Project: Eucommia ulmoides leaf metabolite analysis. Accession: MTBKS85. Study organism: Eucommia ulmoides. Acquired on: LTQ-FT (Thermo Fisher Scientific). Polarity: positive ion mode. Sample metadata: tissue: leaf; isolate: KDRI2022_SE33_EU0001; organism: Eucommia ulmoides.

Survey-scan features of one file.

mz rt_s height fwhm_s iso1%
459.129 2303 2.5e4 6 -
401.179 2303 2.3e4 7 -
715.352 2303 2.2e4 8 40
380.028 2303 1.5e4 11 -
710.397 2305 2.0e4 10 -
697.341 2305 1.7e4 44 -
396.223 2305 1.5e4 7 -
1065.527 2307 1.5e4 20 35
1046.512 2308 2.2e4 25 -
377.042 2310 3.6e4 7 13
692.386 2310 1.8e4 33 33
855.400 2312 2.7e4 13 -
540.613 2312 1.7e4 61 -
1124.650 2312 1.3e4 106 -
380.032 2315 4.5e4 10 -
1064.523 2315 2.8e4 18 -
271.188 2315 1.5e4 49 -
695.326 2317 4.2e4 12 40
690.371 2317 2.4e4 26 -
819.403 2317 2.3e4 15 35
639.338 2317 1.8e4 21 -
815.408 2317 1.6e4 13 56
854.422 2318 2.1e4 17 56
854.391 2318 1.8e4 15 -
859.395 2320 6.3e4 15 45
801.392 2320 1.8e4 17 31
727.352 2320 1.6e4 25 -
859.346 2320 1.5e4 15 50
438.183 2322 1.8e4 13 -
674.376 2322 1.7e4 35 -
1062.507 2325 4.9e4 21 55
756.402 2325 4.1e4 16 39
761.358 2325 3.6e4 16 25
657.348 2325 1.5e4 41 54
679.331 2325 1.5e4 43 -
671.328 2329 7.5e4 10 28
729.296 2329 4.3e4 10 31
724.341 2329 4.2e4 10 40
724.364 2329 3.0e4 8 48
726.392 2329 2.8e4 10 -
729.318 2329 2.7e4 13 39
731.348 2329 2.4e4 10 -
691.355 2329 2.0e4 8 -
689.338 2329 1.7e4 8 40
653.317 2329 1.7e4 8 -
540.947 2329 1.6e4 26 -
813.426 2331 4.5e4 13 45
808.470 2331 4.1e4 13 40
377.042 2331 3.3e4 8 12
694.365 2331 1.5e4 11 20
897.520 2331 1.5e4 13 72
813.381 2331 1.4e4 15 34
1080.518 2333 2.5e4 20 52
637.323 2333 1.5e4 15 -
892.564 2333 1.3e4 13 -
560.234 2335 2.4e4 9 -
469.354 2335 2.1e4 31 -
565.190 2335 2.0e4 11 -
652.355 2338 1.5e4 14 -
699.357 2340 2.3e4 17 38
657.310 2340 1.8e4 12 35
309.998 2341 5.0e4 61 11
1044.496 2341 1.5e4 23 69
610.275 2341 1.4e4 120 -
377.042 2343 3.0e4 15 -
871.395 2343 2.3e4 12 57
866.440 2343 2.1e4 13 53
950.534 2345 1.6e4 15 39
756.403 2348 2.1e4 18 44
308.001 2350 5.4e4 20 -
565.190 2351 5.9e4 8 24
543.208 2351 3.6e4 8 24
585.289 2351 3.3e4 10 20
711.321 2351 3.1e4 25 -
540.613 2351 2.6e4 36 -
580.333 2351 2.3e4 10 44
311.995 2351 1.8e4 58 -
811.376 2353 1.4e4 80 -
761.358 2355 3.6e4 16 28
379.039 2355 2.5e4 34 -
465.234 2358 4.3e4 10 28
482.244 2358 1.7e4 10 -
487.199 2358 1.5e4 8 -
482.254 2359 1.5e4 8 -
824.466 2361 3.1e4 20 43
829.421 2361 3.0e4 18 -
913.515 2361 2.1e4 18 63
908.559 2361 1.7e4 18 45
380.032 2363 5.7e4 49 -
309.999 2363 3.5e4 11 -
712.324 2363 1.4e4 25 -
706.366 2365 4.3e4 23 29
709.341 2368 3.5e4 15 33
271.188 2368 1.5e4 20 -
704.386 2369 3.1e4 13 40
667.319 2369 2.6e4 11 40
662.345 2369 1.6e4 11 30
627.338 2371 4.9e4 13 27
609.327 2371 3.0e4 13 36
667.301 2371 2.3e4 11 51
